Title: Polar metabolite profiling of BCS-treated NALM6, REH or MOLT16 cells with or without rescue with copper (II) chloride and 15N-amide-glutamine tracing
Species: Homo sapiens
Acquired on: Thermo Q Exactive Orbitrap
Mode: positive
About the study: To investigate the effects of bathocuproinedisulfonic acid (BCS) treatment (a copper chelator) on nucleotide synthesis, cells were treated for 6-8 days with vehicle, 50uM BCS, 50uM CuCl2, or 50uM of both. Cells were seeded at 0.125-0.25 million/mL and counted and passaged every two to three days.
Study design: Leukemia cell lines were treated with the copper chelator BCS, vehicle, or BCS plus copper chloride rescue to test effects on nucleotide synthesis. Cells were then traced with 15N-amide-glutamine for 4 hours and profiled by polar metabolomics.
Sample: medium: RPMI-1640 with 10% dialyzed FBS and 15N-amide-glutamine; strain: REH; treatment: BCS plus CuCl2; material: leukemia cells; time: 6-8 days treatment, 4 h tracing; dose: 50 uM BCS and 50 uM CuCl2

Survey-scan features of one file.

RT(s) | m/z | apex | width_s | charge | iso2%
263 | 172.108 | 2.4e5 | 13 | - | -
263 | 177.077 | 2.4e5 | 22 | - | -
263 | 189.114 | 2.2e5 | 9 | - | -
263 | 181.072 | 2.1e5 | 25 | - | -
263 | 217.119 | 2.0e5 | 17 | - | -
263 | 196.109 | 2.0e5 | 9 | - | -
263 | 172.072 | 1.9e5 | 12 | - | -
263 | 233.114 | 1.7e5 | 39 | - | -
263 | 257.022 | 1.7e5 | 51 | - | -
263 | 224.114 | 1.7e5 | 17 | - | -
263 | 270.054 | 1.6e5 | 16 | - | -
263 | 493.048 | 1.2e5 | 28 | - | -
263 | 102.128 | 1.2e5 | 25 | - | -
263 | 214.119 | 1.1e5 | 16 | - | -
263 | 477.016 | 9.8e4 | 19 | - | -
263 | 116.071 | 9.6e4 | 62 | - | -
265 | 123.079 | 7.3e5 | 9 | - | -
265 | 316.041 | 7.0e5 | 57 | - | -
265 | 272.999 | 3.2e5 | 38 | - | -
265 | 99.079 | 3.2e5 | 10 | - | -
265 | 124.082 | 2.2e5 | 30 | - | -
265 | 82.053 | 1.7e5 | 20 | - | -
265 | 163.133 | 1.1e5 | 230 | - | -
265 | 266.022 | 9.9e4 | 10 | - | -
266 | 211.054 | 2.4e5 | 35 | - | -
266 | 127.039 | 1.5e5 | 42 | - | -
266 | 139.061 | 8.3e4 | 9 | - | -
268 | 259.092 | 2.5e5 | 36 | - | -
268 | 225.033 | 1.9e5 | 87 | - | -
268 | 128.034 | 1.3e5 | 10 | - | -
268 | 219.057 | 9.7e4 | 46 | - | -
269 | 810.004 | 1.4e5 | 16 | - | -
269 | 362.079 | 7.7e4 | 22 | - | -
270 | 338.341 | 1.1e5 | 23 | - | -
270 | 768.584 | 1.1e5 | 7 | - | -
273 | 456.034 | 1.7e5 | 42 | - | -
275 | 198.186 | 1.1e5 | 61 | - | -
275 | 163.112 | 8.8e4 | 28 | - | -
276 | 278.086 | 3.1e5 | 26 | - | -
276 | 414.028 | 2.5e5 | 6 | - | -
276 | 446.002 | 2.3e5 | 15 | - | -
276 | 271.092 | 1.2e5 | 19 | - | -
276 | 520.059 | 1.1e5 | 39 | - | -
276 | 347.107 | 1.1e5 | 9 | - | -
276 | 138.086 | 8.7e4 | 13 | - | -
276 | 269.076 | 8.4e4 | 12 | - | -
278 | 145.097 | 2.4e5 | 28 | - | -
278 | 90.108 | 2.1e5 | 15 | - | -
278 | 256.092 | 9.6e4 | 22 | - | -
278 | 178.123 | 8.9e4 | 12 | - | -
279 | 158.045 | 3.9e5 | 13 | - | -
279 | 178.098 | 2.5e5 | 7 | - | -
279 | 211.119 | 2.2e5 | 9 | - | -
279 | 467.032 | 1.8e5 | 16 | - | -
279 | 196.109 | 1.8e5 | 29 | - | -
279 | 189.114 | 1.7e5 | 9 | - | -
279 | 321.064 | 1.7e5 | 55 | - | -
279 | 234.134 | 1.6e5 | 23 | - | -
279 | 230.113 | 1.5e5 | 30 | - | -
279 | 224.114 | 1.3e5 | 7 | - | -
279 | 225.098 | 1.2e5 | 22 | - | -
279 | 320.023 | 1.2e5 | 42 | - | -
279 | 733.000 | 1.2e5 | 17 | - | -
279 | 184.072 | 1.1e5 | 15 | - | -
279 | 132.066 | 1.1e5 | 94 | - | -
279 | 369.001 | 9.9e4 | 19 | - | -
279 | 199.984 | 9.6e4 | 12 | - | -
279 | 198.088 | 8.8e4 | 13 | - | -
279 | 136.051 | 8.4e4 | 22 | - | -
279 | 273.108 | 7.8e4 | 16 | - | -
279 | 365.089 | 7.8e4 | 10 | - | -
281 | 576.004 | 2.2e5 | 30 | - | -
281 | 306.081 | 1.1e5 | 12 | - | -
281 | 245.095 | 1.1e5 | 35 | - | -
281 | 150.027 | 9.1e4 | 12 | - | -
282 | 180.066 | 2.2e5 | 20 | - | -
282 | 352.320 | 9.1e4 | 28 | - | -
282 | 228.232 | 8.3e4 | 9 | - | -
286 | 222.097 | 7.8e5 | 14 | - | -
286 | 90.547 | 1.0e5 | 67 | - | -
286 | 300.200 | 8.6e4 | 19 | - | -
288 | 229.082 | 8.6e4 | 17 | - | -
288 | 123.075 | 7.7e4 | 16 | - | -
289 | 437.021 | 1.2e5 | 67 | - | -
289 | 90.218 | 7.3e4 | 22 | - | -
291 | 73.076 | 4.9e5 | 10 | - | -
291 | 184.061 | 2.7e5 | 35 | - | -
291 | 121.084 | 2.0e5 | 25 | - | -
291 | 339.025 | 1.6e5 | 51 | - | -
291 | 194.093 | 1.1e5 | 28 | - | -
291 | 99.092 | 1.1e5 | 26 | - | -
291 | 124.063 | 8.8e4 | 35 | - | -
292 | 294.054 | 6.6e5 | 6 | - | -
292 | 193.109 | 3.7e5 | 20 | - | -
292 | 267.043 | 3.3e5 | 13 | - | -
292 | 298.048 | 2.7e5 | 68 | - | -
292 | 307.048 | 2.6e5 | 16 | - | -
292 | 266.022 | 2.2e5 | 9 | - | -
292 | 270.054 | 1.8e5 | 25 | - | -
292 | 221.114 | 1.5e5 | 10 | - | -
292 | 180.113 | 1.3e5 | 14 | - | -
292 | 150.066 | 1.3e5 | 16 | - | -
292 | 494.044 | 1.3e5 | 38 | - | -
292 | 224.114 | 1.2e5 | 14 | - | -
292 | 217.119 | 1.0e5 | 13 | - | -
292 | 413.021 | 1.0e5 | 77 | - | -
292 | 256.039 | 1.0e5 | 39 | - | -
292 | 242.067 | 9.9e4 | 33 | - | -
292 | 212.103 | 9.7e4 | 36 | - | -
294 | 124.091 | 2.3e5 | 23 | - | -
294 | 329.004 | 9.1e4 | 48 | - | -
294 | 217.140 | 8.7e4 | 16 | - | -
295 | 128.102 | 6.3e5 | 26 | - | -
295 | 572.084 | 1.2e5 | 14 | - | -
295 | 187.181 | 1.0e5 | 19 | - | -
295 | 439.037 | 9.8e4 | 33 | - | -
295 | 90.217 | 8.5e4 | 49 | - | -
297 | 89.995 | 3.5e5 | 39 | - | -
297 | 111.081 | 2.2e5 | 22 | - | -
297 | 270.090 | 1.9e5 | 12 | - | -
297 | 118.065 | 1.8e5 | 32 | - | -
297 | 216.087 | 1.7e5 | 30 | - | -
297 | 123.092 | 1.4e5 | 32 | - | -
297 | 156.113 | 1.4e5 | 25 | - | -
297 | 162.103 | 1.3e5 | 14 | - | -
297 | 199.120 | 1.2e5 | 14 | - | -
297 | 198.088 | 1.1e5 | 33 | - | -
297 | 139.123 | 1.0e5 | 29 | - | -
297 | 127.039 | 9.8e4 | 9 | - | -
297 | 185.056 | 9.7e4 | 61 | - | -
297 | 274.103 | 8.1e4 | 16 | - | -
298 | 455.032 | 9.4e5 | 57 | - | -
298 | 424.026 | 6.6e5 | 32 | 1 | -
298 | 479.032 | 5.4e5 | 45 | 1 | -
298 | 181.991 | 4.0e5 | 33 | - | -
298 | 282.053 | 3.6e5 | 68 | - | -
298 | 518.044 | 3.0e5 | 51 | - | -
298 | 636.997 | 2.6e5 | 17 | - | -
298 | 99.079 | 2.5e5 | 13 | - | -
298 | 422.011 | 2.1e5 | 52 | - | -
298 | 426.005 | 2.0e5 | 35 | - | -
298 | 401.984 | 1.8e5 | 54 | - | -
298 | 463.038 | 1.8e5 | 36 | - | -
298 | 406.999 | 1.5e5 | 74 | - | -
298 | 449.021 | 1.3e5 | 70 | - | -
298 | 186.088 | 1.3e5 | 36 | - | -
298 | 150.055 | 1.3e5 | 33 | - | -
298 | 286.065 | 1.1e5 | 77 | - | -
298 | 187.098 | 9.5e4 | 14 | - | -
298 | 226.017 | 9.4e4 | 29 | - | -
299 | 168.066 | 7.1e5 | 30 | - | -
299 | 266.059 | 1.3e5 | 81 | - | -
299 | 202.091 | 9.1e4 | 36 | - | -
301 | 173.038 | 1.5e5 | 22 | - | -
302 | 438.060 | 2.1e5 | 51 | - | -
302 | 243.060 | 1.9e5 | 74 | - | -
302 | 414.228 | 1.7e5 | 19 | - | -
302 | 413.960 | 1.3e5 | 28 | - | -
302 | 413.789 | 1.1e5 | 13 | - | -
302 | 251.185 | 1.1e5 | 17 | - | -
302 | 230.066 | 9.0e4 | 13 | - | -
302 | 818.927 | 8.5e4 | 23 | - | -
302 | 288.090 | 7.7e4 | 28 | - | -
304 | 157.061 | 5.1e5 | 86 | - | -
304 | 182.045 | 1.4e5 | 32 | - | -
304 | 787.599 | 1.2e5 | 25 | - | -
305 | 544.034 | 5.8e5 | 48 | 1 | -
305 | 206.066 | 1.7e5 | 84 | - | -
305 | 90.219 | 1.2e5 | 44 | - | -
305 | 310.110 | 9.5e4 | 51 | - | -
307 | 830.903 | 1.1e5 | 97 | - | -
307 | 161.092 | 9.4e4 | 17 | - | -
307 | 256.092 | 8.8e4 | 13 | - | -
307 | 181.061 | 8.1e4 | 9 | - | -
308 | 243.023 | 4.3e5 | 57 | - | -
308 | 160.061 | 9.5e4 | 26 | - | -
308 | 103.039 | 7.6e4 | 19 | - | -
310 | 377.983 | 5.0e5 | 68 | - | -
310 | 349.977 | 1.6e5 | 78 | - | -
310 | 456.016 | 1.6e5 | 68 | - | -
310 | 193.061 | 1.4e5 | 96 | - | -
311 | 367.004 | 6.4e5 | 93 | 1 | -
311 | 222.097 | 4.9e5 | 10 | - | -
311 | 221.113 | 1.3e5 | 7 | - | -
311 | 90.547 | 1.0e5 | 17 | - | -
311 | 164.144 | 7.3e4 | 10 | - | -
312 | 414.050 | 1.2e5 | 28 | - | -
314 | 150.027 | 1.1e5 | 131 | - | -
314 | 226.017 | 9.6e4 | 17 | - | -
314 | 431.092 | 8.2e4 | 12 | - | -
315 | 789.615 | 7.5e4 | 22 | - | -
317 | 90.108 | 4.4e5 | 59 | - | -
317 | 413.968 | 3.5e5 | 73 | - | -
317 | 809.895 | 1.4e5 | 10 | - | -
317 | 435.938 | 7.6e4 | 36 | - | -
318 | 396.978 | 1.6e5 | 77 | - | -
318 | 233.085 | 8.9e4 | 17 | - | -
318 | 269.076 | 8.0e4 | 19 | - | -
320 | 256.046 | 8.3e5 | 7 | - | -
320 | 257.039 | 3.2e5 | 10 | - | -
